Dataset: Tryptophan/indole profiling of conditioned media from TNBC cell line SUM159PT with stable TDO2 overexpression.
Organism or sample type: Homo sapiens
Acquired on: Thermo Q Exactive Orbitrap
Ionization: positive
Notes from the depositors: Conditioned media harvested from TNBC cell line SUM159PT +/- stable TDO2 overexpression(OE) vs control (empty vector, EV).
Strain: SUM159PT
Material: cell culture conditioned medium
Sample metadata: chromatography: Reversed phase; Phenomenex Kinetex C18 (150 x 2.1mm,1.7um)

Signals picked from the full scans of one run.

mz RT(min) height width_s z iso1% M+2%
167.083 1.38 2.0e5 2 - - -
188.068 1.38 1.7e5 2 - - -
146.060 1.38 1.6e5 2 - - -
107.049 1.38 1.3e5 2 - - -
144.081 1.38 1.1e5 2 - - -
231.074 1.38 9.8e4 2 - - -
91.054 1.38 8.7e4 2 - - -
93.070 1.38 7.8e4 2 - - -
77.038 1.38 7.3e4 2 - - -
174.055 1.38 6.3e4 2 - - -
163.086 1.38 4.6e4 3 - - -
121.065 1.38 4.3e4 2 - - -
128.118 1.38 3.7e4 16 - - -
95.049 1.38 3.6e4 2 - - -
119.073 1.38 3.6e4 2 - - -
79.054 1.38 3.3e4 2 - - -
72.937 1.38 3.1e4 24 - - -
148.075 1.38 3.0e4 2 - - -
238.129 1.38 2.8e4 5 - - -
98.955 1.38 2.7e4 15 - - -
183.138 1.38 2.2e4 35 - - -
261.087 1.38 2.2e4 3 - - -
197.153 1.38 1.9e4 35 - - -
142.939 1.38 1.9e4 24 - - -
138.066 1.38 1.9e4 19 - - -
136.076 1.39 3.0e5 2 - - -
94.065 1.39 1.1e5 2 - - -
94.545 1.39 1.1e5 5 - - -
122.019 1.39 6.3e4 44 - - -
250.038 1.39 4.4e4 2 - - -
172.977 1.39 4.4e4 44 - - -
153.055 1.39 4.2e4 23 - - -
266.010 1.39 4.2e4 2 - - -
100.087 1.39 4.0e4 16 - - -
91.024 1.39 3.7e4 21 - - -
139.963 1.39 3.2e4 6 - - -
152.036 1.39 3.0e4 13 - - -
74.023 1.39 2.9e4 1 - - -
157.122 1.39 2.8e4 36 - - -
183.102 1.39 2.6e4 19 - - -
123.080 1.39 2.5e4 37 - - -
121.971 1.39 2.4e4 18 - - -
173.117 1.39 2.3e4 38 - - -
150.055 1.39 2.2e4 2 - - -
182.962 1.39 2.2e4 31 - - -
92.070 1.39 2.2e4 7 - - -
96.044 1.39 2.1e4 37 - - -
129.091 1.39 2.1e4 36 - - -
90.091 1.39 2.0e4 37 - - -
234.170 1.39 2.0e4 35 - - -
112.087 1.39 2.0e4 37 - - -
90.008 1.39 1.9e4 7 - - -
143.034 1.39 1.8e4 11 - - -
88.525 1.39 1.5e4 14 - - -
124.044 1.39 1.4e4 3 - - -
125.986 1.39 5.2e5 37 - - -
130.008 1.39 4.5e5 40 - - -
85.076 1.39 4.3e5 42 1 5 -
186.956 1.39 2.2e5 46 - - -
143.997 1.39 1.8e5 51 - - -
110.522 1.39 1.6e5 8 - - -
102.013 1.39 1.4e5 40 - - -
87.092 1.39 1.3e5 42 - - -
113.071 1.39 1.3e5 60 - - -
176.013 1.39 1.3e5 38 - - -
150.014 1.39 9.7e4 44 - - -
98.071 1.39 7.6e4 52 - - -
77.999 1.39 7.2e4 31 - - -
180.990 1.39 5.8e4 16 - - -
111.541 1.39 5.8e4 4 - - -
116.002 1.39 5.0e4 43 - - -
82.014 1.39 4.4e4 40 - - -
138.995 1.39 4.1e4 26 - - -
156.966 1.39 3.8e4 43 - - -
110.009 1.39 3.8e4 11 - - -
91.542 1.39 3.6e4 5 - - -
164.136 1.39 3.3e4 44 - - -
157.086 1.39 2.8e4 22 - - -
154.967 1.39 2.8e4 44 - - -
458.223 1.39 2.8e4 1 - - -
185.023 1.39 2.6e4 4 - - -
153.948 1.39 2.4e4 22 - - -
96.961 1.39 2.3e4 19 - - -
241.216 1.39 2.2e4 33 - - -
623.233 1.39 2.1e4 3 - - -
124.059 1.39 2.1e4 19 - - -
197.992 1.39 2.1e4 34 - - -
150.996 1.39 2.1e4 4 - - -
159.964 1.39 2.1e4 17 - - -
99.092 1.39 2.0e4 13 - - -
153.998 1.39 1.9e4 22 - - -
269.283 1.39 1.9e4 32 - - -
169.997 1.39 1.7e4 21 - - -
125.002 1.39 1.7e4 4 - - -
170.977 1.39 1.7e4 6 - - -
192.990 1.39 1.6e4 26 - - -
130.966 1.40 1.2e5 54 - - -
132.004 1.40 5.9e4 37 - - -
283.263 1.40 5.1e4 46 - - -
236.938 1.40 2.9e4 19 - - -
125.107 1.40 2.5e4 4 - - -
170.985 1.40 2.4e4 28 - - -
167.963 1.40 2.4e4 38 - - -
122.060 1.40 2.4e4 25 - - -
135.117 1.40 1.9e4 37 - - -
137.082 1.40 1.4e4 14 - - -
210.024 1.41 2.8e4 37 - - -
404.192 1.41 1.5e5 2 - - -
139.050 1.41 1.2e5 4 - - -
229.118 1.41 6.6e4 2 - - -
116.966 1.41 5.4e4 30 - - -
212.091 1.41 3.7e4 2 - - -
268.126 1.41 3.4e4 2 - - -
301.473 1.41 3.1e4 21 - - -
164.995 1.41 2.8e4 37 - - -
154.061 1.41 2.1e4 2 - - -
140.962 1.41 1.9e4 36 - - -
344.013 1.41 1.8e4 5 - - -
236.647 1.41 1.7e4 3 - - -
128.082 1.41 1.4e4 3 - - -
138.986 1.42 1.1e5 42 - - -
207.985 1.42 3.8e4 32 - - -
205.107 1.42 3.5e4 2 - - -
199.057 1.42 2.3e4 2 - - -
141.102 1.42 2.3e4 8 - - -
217.959 1.43 2.6e4 28 - - -
237.086 1.44 2.0e5 2 - - -
267.097 1.44 1.2e5 2 - - -
123.049 1.44 4.8e4 3 - - -
114.558 1.44 3.6e4 4 - - -
102.037 1.44 1.6e4 5 - - -
159.101 1.44 1.3e4 7 - - -
117.074 1.44 1.2e4 6 - - -
98.515 1.44 1.2e4 9 - - -
83.037 1.45 9.8e4 13 - - -
309.166 1.45 6.6e4 2 - - -
348.176 1.45 3.2e4 2 - - -
143.070 1.45 2.9e4 44 - - -
211.131 1.45 2.2e4 38 - - -
97.028 1.45 1.6e4 3 - - -
170.977 1.45 1.3e4 6 - - -
125.082 1.45 1.1e4 3 - - -
148.977 1.46 9.6e4 53 - - -
223.652 1.46 4.4e4 2 - - -
191.081 1.46 3.5e4 2 - - -
203.139 1.46 3.1e4 2 - - -
162.002 1.46 2.8e4 40 - - -
137.132 1.46 1.5e4 14 - - -
223.169 1.46 1.2e4 3 - - -
122.547 1.46 5.0e5 3 - - -
190.993 1.46 2.1e5 41 - - -
163.998 1.46 2.1e4 35 - - -
257.041 1.46 2.0e4 2 - - -
132.531 1.46 1.5e4 2 - - -
93.021 1.46 1.2e4 3 - - -
144.138 1.46 1.1e4 11 - - -
140.982 1.47 8.5e4 43 - - -
200.145 1.47 4.5e4 2 - - -
221.092 1.47 4.1e4 3 - - -
189.997 1.47 2.1e4 34 - - -
117.102 1.47 1.1e4 6 - - -
327.160 1.48 2.7e4 2 - - -
100.050 1.48 4.2e4 45 - - -
101.079 1.48 1.6e4 4 - - -
202.227 1.48 1.1e4 3 - - -
129.055 1.48 1.1e4 3 - - -
295.128 1.49 2.8e5 2 1 15 -
126.536 1.49 1.8e4 7 - - -
192.061 1.49 1.3e4 4 - - -
125.003 1.49 1.1e4 5 - - -
165.031 1.50 1.1e5 2 - - -
102.030 1.50 1.9e4 13 - - -
118.082 1.50 1.2e4 3 - - -
110.522 1.51 1.1e5 3 - - -
316.186 1.51 3.1e4 3 - - -
130.065 1.51 2.6e4 4 - - -
384.181 1.51 2.6e4 2 - - -
321.987 1.51 1.3e4 9 - - -
171.993 1.51 2.4e5 48 - - -
141.979 1.51 7.9e4 39 - - -
249.126 1.51 6.6e4 2 - - -
311.123 1.51 4.0e4 2 - - -
110.023 1.51 1.6e4 11 - - -
139.098 1.51 1.2e4 9 - - -
141.066 1.51 1.1e4 3 - - -
233.149 1.52 3.8e5 2 - - -
189.123 1.52 3.2e5 2 - - -
330.165 1.52 1.8e5 3 1 14 -
241.115 1.52 4.4e4 2 - - -
143.118 1.52 4.1e4 2 - - -
173.128 1.52 3.5e4 2 - - -
201.123 1.52 2.6e4 2 - - -
333.658 1.53 5.4e4 2 - - -
122.060 1.53 2.0e4 5 - - -
97.028 1.53 1.9e4 7 - - -
142.123 1.53 1.4e4 9 - - -
95.048 1.53 1.2e4 3 - - -
137.046 1.53 1.5e5 2 - - -
251.077 1.53 1.3e5 2 - - -
273.059 1.53 4.9e4 2 - - -
338.684 1.53 3.9e4 3 - - -
280.626 1.53 2.6e4 2 - - -
401.202 1.54 4.2e4 3 - - -
100.076 1.55 6.4e5 3 1 5 -
156.984 1.55 1.6e4 11 - - -
91.524 1.55 1.4e4 4 - - -
271.226 1.55 1.2e4 7 - - -
241.179 1.55 1.0e4 3 - - -
89.035 1.55 9.5e3 6 - - -
246.144 1.56 4.8e5 2 1 10 -
229.118 1.56 3.2e4 3 - - -
141.102 1.56 1.7e4 7 - - -
146.961 1.56 1.7e4 12 - - -
139.050 1.56 2.2e5 9 - - -
176.972 1.56 1.1e5 36 - - -
110.522 1.56 1.0e5 3 - - -
278.098 1.56 9.5e4 2 - - -
555.189 1.56 7.4e4 2 - - -
606.919 1.56 4.7e4 22 - - -
124.041 1.56 3.0e4 8 - - -
204.967 1.56 2.2e4 16 - - -
148.097 1.56 1.7e4 12 - - -
159.965 1.56 1.7e4 5 - - -
354.284 1.56 1.5e4 3 - - -
252.174 1.56 1.4e4 10 - - -
126.955 1.56 1.3e4 10 - - -
329.181 1.56 1.3e4 3 - - -
365.883 1.56 1.3e4 6 - - -
110.060 1.56 1.2e4 9 - - -
88.525 1.56 1.0e4 4 - - -
345.195 1.57 7.3e4 3 - - -
261.144 1.58 2.9e5 2 1 13 -
243.133 1.58 1.3e5 2 - - -
316.150 1.58 5.3e4 2 - - -
199.988 1.59 4.0e5 48 - - -
266.966 1.59 1.2e5 45 - - -
111.984 1.59 9.2e4 21 - - -
110.522 1.59 8.9e4 2 - - -
227.982 1.59 8.6e4 46 - - -
279.684 1.59 8.2e4 2 - - -
224.128 1.59 3.9e4 20 - - -
160.097 1.59 3.5e4 2 - - -
122.060 1.59 1.6e4 5 - - -
193.122 1.59 1.5e4 11 - - -
113.096 1.59 1.4e4 4 - - -
187.133 1.59 1.4e4 13 - - -
92.071 1.59 1.3e4 3 - - -
125.082 1.59 1.3e4 5 - - -
98.515 1.59 1.3e4 2 - - -
288.948 1.60 2.2e4 14 - - -
260.160 1.61 7.6e4 2 - - -
149.096 1.61 1.1e4 8 - - -
139.050 1.61 1.8e5 5 - - -
121.040 1.61 7.6e4 3 - - -
215.016 1.61 1.7e4 4 - - -
133.101 1.61 1.4e4 7 - - -
163.075 1.61 9.3e3 4 - - -
182.081 1.62 1.2e5 3 - - -
228.116 1.62 1.1e5 2 - - -
129.052 1.62 2.1e4 3 - - -
176.953 1.62 1.4e4 2 - - -
351.182 1.63 1.0e5 2 - - -
165.055 1.63 2.7e4 2 - - -
194.117 1.64 3.2e5 2 - - -
240.180 1.64 1.7e5 2 - - -
212.149 1.64 1.0e5 3 - - -
179.165 1.64 4.7e4 1 - - -
227.102 1.64 3.8e5 1 - - -
202.107 1.64 3.4e5 1 - - -
281.149 1.64 2.1e5 2 - - -
184.097 1.64 1.2e5 1 - - -
200.972 1.64 9.3e4 55 - - -
116.972 1.64 5.2e4 5 - - -
129.102 1.64 4.6e4 1 - - -
114.558 1.64 3.8e4 2 - - -
118.967 1.64 3.2e4 4 - - -
206.139 1.65 5.8e5 1 - - -
231.084 1.65 2.9e5 1 - - -
173.078 1.65 1.6e5 2 - - -
297.168 1.65 1.5e5 1 - - -
151.097 1.65 1.2e5 3 - - -
101.509 1.65 5.0e4 4 - - -
366.692 1.65 6.2e5 1 - - -
203.139 1.65 6.2e5 1 - - -
108.517 1.65 1.4e5 6 - - -
126.972 1.65 1.1e5 51 - - -
122.096 1.65 6.3e4 2 - - -
109.515 1.65 5.5e4 4 - - -
339.805 1.66 4.9e5 1 - - -
221.116 1.66 3.3e5 1 - - -
201.123 1.66 2.9e5 2 - - -
181.072 1.66 2.2e5 1 - - -
100.112 1.66 1.1e5 1 - - -
133.975 1.66 6.9e4 6 - - -
287.160 1.67 5.1e5 2 - - -
100.510 1.67 3.3e5 8 - - -
86.096 1.67 3.3e5 3 - - -
285.241 1.67 3.1e5 1 - - -
367.208 1.67 2.6e5 1 - - -
251.136 1.67 2.3e5 1 - - -
230.152 1.67 1.9e5 1 - - -
153.139 1.67 1.7e5 2 - - -
348.176 1.67 1.7e5 2 - - -
357.212 1.67 1.7e5 2 - - -
219.134 1.67 1.2e5 1 - - -
209.092 1.67 1.2e5 2 - - -
326.207 1.67 5.5e4 1 - - -
253.118 1.67 5.1e5 1 - - -
130.050 1.67 4.6e5 2 - - -
148.060 1.67 3.6e5 1 - - -
376.171 1.67 2.8e5 1 - - -
117.091 1.67 1.3e5 3 - - -
152.128 1.67 1.3e5 2 - - -
551.250 1.67 1.2e5 1 - - -
318.166 1.67 1.2e5 1 - - -
70.065 1.67 1.0e5 2 - - -
132.081 1.68 5.5e5 1 - - -
118.065 1.68 5.1e5 2 - - -
203.091 1.68 4.0e5 2 - - -
813.325 1.68 4.0e5 1 - - -
358.269 1.68 3.4e5 1 - - -
661.652 1.68 3.0e5 1 3 112 -
170.060 1.68 2.9e5 1 - - -
730.914 1.68 2.8e5 1 - - -
545.256 1.68 2.4e5 2 - - -
275.109 1.68 2.3e5 1 - - -
528.280 1.68 6.8e4 2 - - -
592.308 1.68 6.6e4 2 - - -
109.101 1.68 4.7e4 5 - - -
292.129 1.68 4.9e5 1 - - -
295.165 1.68 4.4e5 1 - - -
236.180 1.68 4.1e5 1 - - -
850.886 1.68 4.0e5 1 - - -
305.157 1.68 3.7e5 1 - - -
657.295 1.68 3.6e5 1 - - -
293.113 1.68 2.9e5 1 - - -
650.840 1.68 2.9e5 1 2 61 -
737.705 1.68 2.7e5 1 3 119 -
101.060 1.68 1.6e5 2 - - -
72.081 1.68 1.5e5 2 - - -
364.186 1.68 1.2e5 1 - - -
115.075 1.68 1.0e5 7 - - -
327.201 1.69 5.9e5 1 - - -
474.845 1.69 4.1e5 1 - - -
314.180 1.69 3.5e5 1 - - -
197.128 1.69 3.5e5 2 - - -
610.337 1.69 3.2e5 1 2 74 -
481.254 1.69 2.7e5 1 - - -
533.299 1.69 2.3e5 2 - - -
593.305 1.69 2.2e5 1 - - -
158.096 1.69 2.0e5 2 - - -
334.139 1.69 1.5e5 2 - - -
329.149 1.69 4.2e5 1 - - -
881.416 1.69 3.7e5 2 2 105 -
371.227 1.69 3.7e5 1 - - -
881.667 1.69 3.7e5 1 - - -
187.108 1.69 1.7e5 2 - - -
135.101 1.70 5.8e5 2 - - -
816.235 1.70 5.4e5 1 - - -
816.035 1.70 4.4e5 1 - - -
816.437 1.70 4.2e5 1 - - -
816.637 1.70 3.6e5 1 - - -
371.192 1.70 2.5e5 1 - - -
625.390 1.70 2.1e5 1 - - -
285.123 1.70 2.1e5 2 - - -
167.107 1.70 1.5e5 3 - - -
334.222 1.70 1.5e5 1 - - -
89.060 1.70 1.2e5 6 - - -
143.107 1.70 1.1e5 2 - - -
139.075 1.70 8.1e4 5 - - -
112.967 1.70 7.4e4 10 - - -
140.986 1.70 5.4e4 9 - - -
81.520 1.70 5.0e5 7 - - -
89.507 1.70 4.8e5 9 - - -
265.131 1.70 4.5e5 1 - - -
184.985 1.70 4.4e5 14 - - -
80.049 1.70 4.4e5 7 - - -
137.987 1.70 2.6e5 5 - - -
112.520 1.70 2.4e5 3 - - -
82.065 1.70 2.3e5 5 - - -
117.959 1.70 2.3e5 10 - - -
167.998 1.70 2.2e5 10 - - -
99.080 1.70 1.8e5 2 - - -
190.050 1.70 1.8e5 2 - - -
816.837 1.70 1.3e5 1 - - -
111.541 1.70 1.2e5 7 - - -
192.976 1.70 1.1e5 9 - - -
118.032 1.70 1.1e5 4 - - -
459.351 1.70 1.1e5 3 - - -
150.128 1.70 1.0e5 5 - - -
127.039 1.70 1.0e5 1 - - -
169.977 1.70 1.0e5 56 - - -
289.161 1.70 9.2e4 1 - - -
141.091 1.70 7.5e4 10 - - -
140.996 1.70 6.9e4 9 - - -
85.065 1.70 5.9e4 8 - - -
360.212 1.71 6.4e5 1 - - -
115.964 1.71 5.9e5 9 - - -
123.040 1.71 5.1e5 10 1 11 17
217.107 1.71 4.3e5 2 - - -
